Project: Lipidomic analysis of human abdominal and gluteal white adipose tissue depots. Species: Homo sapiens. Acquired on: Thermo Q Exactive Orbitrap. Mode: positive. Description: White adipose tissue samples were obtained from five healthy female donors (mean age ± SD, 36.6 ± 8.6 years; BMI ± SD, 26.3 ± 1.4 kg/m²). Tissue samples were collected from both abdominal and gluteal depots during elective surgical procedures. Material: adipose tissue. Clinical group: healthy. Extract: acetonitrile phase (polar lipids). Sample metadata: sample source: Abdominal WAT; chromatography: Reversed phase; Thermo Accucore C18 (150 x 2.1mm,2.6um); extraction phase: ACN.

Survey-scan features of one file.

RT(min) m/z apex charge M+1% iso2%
26.51 329.3614 4.8e4 - - -
26.51 548.3476 4.7e4 - - -
26.51 742.7630 4.5e4 - - -
26.56 833.2433 6.1e4 - - -
26.56 461.3654 5.1e4 - - -
26.60 726.6245 4.2e4 - - -
26.65 267.2325 6.6e4 - - -
26.65 270.3162 5.7e4 - - -
26.65 460.2936 5.7e4 - - -
26.65 409.3730 4.9e4 - - -
26.69 255.1962 6.2e4 - - -
26.69 683.6030 6.1e4 - - -
26.69 687.4439 5.3e4 - - -
26.78 774.2750 6.3e4 - - -
26.78 675.4161 6.1e4 - - -
26.78 740.7665 5.4e4 - - -
26.78 391.3421 5.3e4 - - -
26.78 454.8663 4.6e4 - - -
26.82 794.7252 5.5e4 - - -
26.82 302.2333 4.3e4 - - -
26.87 593.5997 7.4e4 - - -
26.87 610.5420 4.1e4 - - -
26.91 326.2334 5.0e4 - - -
26.96 627.2380 5.5e4 - - -
26.96 446.3488 5.0e4 - - -
26.96 614.5734 4.5e4 - - -
27.00 648.4640 8.2e4 - - -
27.00 415.1067 5.7e4 - - -
27.00 480.3698 5.1e4 - - -
27.00 834.2410 4.9e4 - - -
27.00 696.5798 4.2e4 - - -
27.04 549.5085 2.9e5 - - -
27.04 256.2641 1.5e5 - - -
27.04 282.2798 7.8e4 - - -
27.04 338.3424 5.1e4 - - -
27.04 460.7841 5.0e4 - - -
27.04 329.3614 4.8e4 - - -
27.09 638.3104 7.3e4 - - -
27.09 392.7963 6.9e4 - - -
27.13 257.1906 1.2e5 - - -
27.13 266.8502 5.7e4 - - -
27.13 820.7402 5.6e4 - - -
27.18 566.5716 6.4e4 - - -
27.18 334.8376 6.3e4 - - -
27.18 357.2044 5.4e4 - - -
27.18 252.2043 5.0e4 - - -
27.22 314.1474 2.3e5 - - -
27.22 433.3323 1.3e5 - - -
27.22 550.5117 6.9e4 - - -
27.22 399.3480 4.9e4 - - -
27.22 797.7444 4.8e4 - - -
27.22 551.2199 4.4e4 - - -
27.22 297.2065 4.1e4 - - -
27.27 291.8722 7.6e4 - - -
27.27 531.4094 6.2e4 - - -
27.27 518.3708 5.7e4 - - -
27.27 485.8064 5.0e4 - - -
27.27 317.3057 4.5e4 - - -
27.31 548.5053 6.2e5 - - -
27.31 696.5789 5.3e4 - - -
27.31 454.8664 4.3e4 - - -
27.35 305.1733 5.6e4 - - -
27.35 341.2690 5.4e4 - - -
27.35 645.4989 5.3e4 - - -
27.35 523.4735 4.6e4 - - -
27.40 427.8475 1.4e5 - - -
27.40 699.5977 6.2e4 - - -
27.40 908.7918 5.0e4 - - -
27.40 450.8966 4.8e4 - - -
27.44 364.3428 1.2e5 - - -
27.44 359.8595 9.3e4 - - -
27.44 670.5636 7.2e4 - - -
27.49 555.7912 5.9e4 - - -
27.49 280.2358 5.3e4 - - -
27.49 874.7879 5.0e4 - - -
27.53 293.8692 5.6e4 - - -
27.53 404.8228 5.5e4 - - -
27.53 281.8434 5.0e4 - - -
27.57 495.8351 1.2e5 - - -
27.57 306.2433 6.0e4 - - -
27.57 405.2645 5.5e4 - - -
27.62 328.0821 2.5e5 - - -
27.62 419.8153 6.5e4 - - -
27.62 326.3425 5.9e4 - - -
27.62 610.5423 5.0e4 - - -
27.62 326.2332 4.4e4 - - -
27.66 684.6140 5.6e4 - - -
27.66 390.7998 4.9e4 - - -
27.66 351.2531 4.9e4 - - -
27.71 269.2481 1.1e5 - - -
27.71 274.8819 9.1e4 - - -
27.71 281.2118 6.0e4 - - -
27.71 460.7841 5.2e4 - - -
27.71 413.2385 4.4e4 - - -
27.75 469.3941 1.2e5 - - -
27.75 263.0821 8.7e4 - - -
27.75 361.8566 6.1e4 - - -
27.75 328.2571 5.2e4 - - -
27.80 313.0978 1.1e5 - - -
27.80 429.8444 9.4e4 - - -
27.80 332.8405 6.9e4 - - -
27.80 504.3214 5.5e4 - - -
27.80 489.8772 5.0e4 - - -
27.80 410.9408 4.5e4 - - -
27.84 311.1274 6.7e4 - - -
27.88 487.8036 5.2e4 - - -
27.88 338.3424 4.7e4 - - -
27.88 444.3330 4.3e4 - - -
27.93 341.2330 7.6e4 - - -
27.93 475.4157 7.5e4 - - -
27.93 787.8439 5.2e4 - - -
27.93 317.3058 4.8e4 - - -
27.97 665.4621 8.8e4 - - -
27.97 480.3697 5.9e4 - - -
27.97 683.6032 5.7e4 - - -
27.97 454.8664 5.7e4 - - -
27.97 357.2042 5.1e4 - - -
27.97 414.8508 4.3e4 - - -
28.02 833.2429 5.6e4 - - -
28.02 383.3165 5.5e4 - - -
28.02 532.3860 5.2e4 - - -
28.02 528.7719 5.1e4 - - -
28.06 388.3431 1.1e5 - - -
28.06 325.2930 6.8e4 - - -
28.06 295.2126 6.6e4 - - -
28.06 303.2901 6.6e4 - - -
28.06 336.2388 6.2e4 - - -
28.06 874.5183 5.9e4 - - -
28.06 389.2691 4.9e4 - - -
28.06 325.2725 4.3e4 - - -
28.10 255.2324 1.5e5 - - -
28.10 314.2778 8.2e4 - - -
28.10 408.9175 6.4e4 - - -
28.10 264.8531 5.5e4 - - -
28.15 400.8284 1.6e5 - - -
28.15 879.7474 6.1e4 - - -
28.15 329.1600 5.7e4 - - -
28.15 356.2891 5.6e4 - - -
28.15 269.1371 5.4e4 - - -
28.19 402.8253 1.5e5 - - -
28.24 252.0507 9.6e4 - - -
28.24 272.2226 5.8e4 - - -
28.28 369.8886 2.0e5 - - -
28.28 470.8130 1.2e5 - - -
28.28 448.3514 8.7e4 - - -
28.28 464.3748 6.6e4 - - -
28.28 300.2176 6.0e4 - - -
28.28 404.8222 4.9e4 - - -
28.33 536.8037 1.2e5 - - -
28.33 276.8790 7.0e4 - - -
28.37 538.8008 1.2e5 - - -
28.37 633.8077 7.0e4 - - -
28.37 761.2218 5.9e4 - - -
28.37 954.7577 5.6e4 - - -
28.37 699.5974 5.4e4 - - -
28.37 550.5113 5.4e4 - - -
28.37 905.7613 5.0e4 - - -
28.41 631.8103 9.7e4 - - -
28.41 319.2253 6.9e4 - - -
28.41 402.3585 6.0e4 - - -
28.41 414.8506 5.9e4 - - -
28.41 312.2535 5.5e4 - - -
28.41 409.3734 5.5e4 - - -
28.46 363.1723 6.0e4 - - -
28.46 464.8953 5.0e4 - - -
28.50 328.0121 1.5e5 - - -
28.50 627.2375 6.6e4 - - -
28.50 356.3894 6.3e4 - - -
28.50 251.1259 5.2e4 - - -
28.55 468.8161 1.2e5 - - -
28.55 427.2462 5.6e4 - - -
28.59 265.2169 1.2e5 - - -
28.59 252.2041 4.8e4 - - -
28.63 497.8321 8.1e4 - - -
28.63 341.0943 6.6e4 - - -
28.63 908.7923 5.2e4 - - -
28.68 287.2223 1.0e5 - - -
28.68 279.1806 1.0e5 - - -
28.68 659.5149 6.4e4 - - -
28.68 270.3162 6.0e4 - - -
28.68 344.2993 5.7e4 - - -
28.72 470.3338 9.1e4 - - -
28.72 541.4518 7.7e4 - - -
28.72 687.4437 5.0e4 - - -
28.77 464.3750 6.4e4 - - -
28.77 271.1158 6.2e4 - - -
28.77 367.2467 5.5e4 - - -
28.77 528.7718 5.1e4 - - -
28.81 647.3850 1.2e5 - - -
28.81 476.3305 6.6e4 - - -
28.81 481.2850 6.0e4 - - -
28.81 532.3862 5.3e4 - - -
28.81 835.7705 4.9e4 - - -
28.86 371.1020 8.6e4 - - -
28.86 460.2935 5.9e4 - - -
28.86 261.2431 5.0e4 - - -
28.86 409.2575 4.3e4 - - -
28.90 606.7883 1.1e5 - - -
28.90 301.9009 9.6e4 - - -
28.90 317.3056 5.2e4 - - -
28.99 350.3272 1.6e5 - - -
28.99 838.7503 1.4e5 - - -
28.99 325.2377 6.4e4 - - -
28.99 266.8502 5.4e4 - - -
28.99 894.8113 5.3e4 - - -
29.03 646.3813 3.0e5 - - -
29.08 450.3586 7.3e4 - - -
29.08 566.5719 5.7e4 - - -
29.12 326.3425 6.1e4 - - -
29.12 391.3419 5.8e4 - - -
29.12 310.2381 5.4e4 - - -
29.16 410.8572 4.9e5 - - -
29.16 342.8694 2.5e5 - - -
29.16 344.8664 1.7e5 - - -
29.16 330.0091 1.4e5 - - -
29.16 253.1805 1.4e5 - - -
29.16 270.2798 1.4e5 - - -
29.16 742.7632 9.7e4 - - -
29.16 267.1210 5.8e4 - - -
29.21 447.2794 2.8e5 - - -
29.21 563.8229 1.2e5 - - -
29.21 268.2124 1.2e5 - - -
29.21 687.2033 6.7e4 - - -
29.21 356.2893 5.8e4 - - -
29.21 684.4903 5.7e4 - - -
29.21 311.2952 5.7e4 - - -
29.21 283.1530 5.6e4 - - -
29.25 277.1289 1.6e5 - - -
29.25 532.9002 6.9e4 - - -
29.25 701.2558 6.6e4 - - -
29.25 313.1628 5.0e4 - - -
29.30 878.7442 1.2e5 - - -
29.30 390.3223 5.0e4 - - -
29.34 268.1995 1.1e5 - - -
29.34 475.3108 1.1e5 - - -
29.34 550.2190 9.1e4 - - -
29.34 261.1494 6.6e4 - - -
29.34 263.1648 6.0e4 - - -
29.34 456.3180 6.0e4 - - -
29.34 627.2373 5.6e4 - - -
29.39 313.2742 4.1e5 - - -
29.39 507.8605 9.4e4 - - -
29.43 324.2174 6.6e4 - - -
29.43 837.7373 6.4e4 - - -
29.43 464.3750 4.9e4 - - -
29.48 674.7757 1.0e5 - - -
29.48 565.8199 7.7e4 - - -
29.48 585.4776 6.1e4 - - -
29.52 363.3112 9.1e4 - - -
29.52 846.4863 7.4e4 - - -
29.52 711.8239 6.5e4 - - -
29.52 325.2006 6.3e4 - - -
29.52 504.3211 6.2e4 - - -
29.52 296.2309 6.0e4 - - -
29.52 329.1600 5.9e4 - - -
29.52 531.4093 5.8e4 - - -
29.56 415.2736 3.1e5 - - -
29.56 280.1631 2.4e5 - - -
29.56 376.2703 1.3e5 - - -
29.56 363.2534 1.3e5 - - -
29.56 628.4996 1.1e5 - - -
29.56 557.4463 9.5e4 - - -
29.56 558.5108 6.5e4 - - -
29.56 402.3586 5.5e4 - - -
29.56 329.3614 5.5e4 - - -
29.61 259.1910 1.4e5 - - -
29.61 644.4957 1.3e5 - - -
29.65 371.8855 7.1e4 - - -
29.65 427.2461 6.4e4 - - -
29.70 584.4745 1.7e5 - - -
29.70 1042.8016 5.5e4 - - -
29.74 265.1805 1.2e5 - - -
29.74 571.4618 1.2e5 - - -
29.74 293.1736 9.9e4 - - -
29.74 906.7761 7.1e4 - - -
29.74 331.2248 5.3e4 - - -
29.74 267.1209 5.0e4 - - -
29.79 442.3023 2.0e5 - - -
29.79 683.6027 6.7e4 - - -
29.79 514.8765 6.2e4 - - -
29.79 391.3418 5.6e4 - - -
29.79 332.8405 5.5e4 - - -
29.79 408.9176 5.0e4 - - -
29.79 311.2950 5.0e4 - - -
29.83 404.3016 9.3e4 - - -
29.83 688.5225 8.1e4 - - -
29.83 657.5869 7.4e4 - - -
29.83 426.2190 7.4e4 - - -
29.83 701.7949 6.8e4 - - -
29.83 769.7828 5.8e4 - - -
29.83 518.3707 5.7e4 - - -
29.87 313.3665 1.6e5 - - -
29.87 377.3271 1.1e5 - - -
29.87 879.7475 6.7e4 - - -
29.87 593.5994 6.3e4 - - -
29.87 559.5177 6.1e4 - - -
29.92 411.1731 1.3e5 - - -
29.92 836.7351 1.1e5 - - -
29.92 633.8072 7.7e4 - - -
29.92 839.7535 7.4e4 - - -
29.92 464.8953 6.3e4 - - -
29.92 296.2308 6.0e4 - - -
29.96 353.2307 6.9e4 - - -
29.96 699.5978 5.1e4 - - -
30.01 283.2637 1.9e5 - - -
30.01 522.3860 1.0e5 - - -
30.01 577.5202 7.9e4 - - -
30.01 383.3163 6.1e4 - - -
30.01 684.4909 5.9e4 - - -
30.01 270.3160 5.4e4 - - -
30.05 385.1787 6.2e4 - - -
30.05 357.2044 6.0e4 - - -
30.09 419.2480 2.6e5 - - -
30.09 372.3202 2.1e5 - - -
30.09 455.3143 1.7e5 - - -
30.09 420.3199 1.6e5 - - -
30.09 385.2356 1.5e5 - - -
30.09 336.2388 6.4e4 - - -
30.09 306.2433 5.7e4 - - -
30.09 409.3728 5.6e4 - - -
30.09 894.8109 5.3e4 - - -
30.14 396.3679 2.0e5 - - -
30.14 478.9283 9.7e4 - - -
30.14 502.4114 7.7e4 - - -
30.14 684.6136 5.9e4 - - -
30.14 344.2995 5.8e4 - - -
30.14 659.5139 5.4e4 - - -
30.14 504.3210 5.1e4 - - -
30.18 416.3547 8.4e4 - - -
30.18 554.4636 8.1e4 - - -
30.18 269.1750 7.2e4 - - -
30.18 476.9047 6.7e4 - - -
30.18 312.2535 6.0e4 - - -
30.18 568.8946 5.3e4 - - -
30.23 439.8728 1.1e5 - - -
30.23 329.3614 6.1e4 - - -
30.23 351.2528 5.3e4 - - -
30.27 401.2184 1.2e5 - - -
30.27 546.9157 7.0e4 - - -
30.32 469.3302 2.4e5 - - -
30.32 337.2166 7.9e4 - - -
30.32 493.1229 6.2e4 - - -
30.32 585.4777 5.8e4 - - -
30.32 358.2009 5.5e4 - - -
30.36 305.1730 7.5e4 - - -
30.40 537.1677 7.0e4 - - -
30.40 675.4157 5.8e4 - - -
30.45 251.1632 9.2e4 - - -
30.49 905.7610 6.9e4 - - -
30.49 326.3423 5.6e4 - - -
30.54 275.2587 1.7e5 - - -
30.54 865.7702 1.4e5 - - -
30.54 333.3006 9.3e4 - - -
30.54 867.7848 9.1e4 - - -
30.54 267.1581 8.7e4 - - -
30.54 271.1157 7.3e4 - - -
30.54 331.2248 6.0e4 - - -
30.54 908.7916 5.2e4 - - -
30.58 331.0028 4.2e5 - - -
30.58 285.2430 1.0e5 - - -
30.58 335.2213 7.7e4 - - -
30.58 683.6029 6.8e4 - - -
30.63 615.4872 9.8e4 - - -
30.67 252.9978 2.1e5 - - -
30.67 577.5199 7.3e4 - - -
30.67 298.2462 6.7e4 - - -
30.67 353.9015 5.8e4 - - -
30.67 446.3483 5.5e4 - - -
30.67 430.2662 5.3e4 - - -
30.72 364.9316 6.7e4 - - -
30.72 267.2324 6.0e4 - - -
30.72 504.3213 5.9e4 - - -
30.76 619.3534 8.4e4 - - -
30.76 810.7521 7.4e4 - - -
30.76 286.9078 7.4e4 - - -
30.76 255.1960 6.4e4 - - -
30.80 251.0008 2.7e5 - - -
30.80 592.5426 1.1e5 - - -
30.80 367.2467 5.8e4 - - -
30.85 286.9588 2.7e5 - - -
30.85 586.5422 2.0e5 - - -
30.85 425.3664 1.1e5 - - -
30.85 315.2537 1.0e5 - - -
30.85 285.2987 9.2e4 - - -
30.85 660.2921 7.5e4 - - -
30.85 664.8875 6.9e4 - - -
30.85 711.8232 6.1e4 - - -
30.85 304.2490 6.0e4 - - -
30.94 319.2252 7.9e4 - - -
30.94 876.7387 7.6e4 - - -
30.94 363.1721 6.2e4 - - -
30.98 284.9619 3.0e5 - - -
30.98 261.0774 1.7e5 - - -
30.98 336.3114 1.1e5 - - -
30.98 319.2849 1.1e5 - - -
30.98 627.2374 6.5e4 - - -
30.98 341.0941 6.4e4 - - -
30.98 329.3613 6.2e4 - - -
31.03 310.2375 5.8e4 - - -
31.07 604.7913 1.1e5 - - -
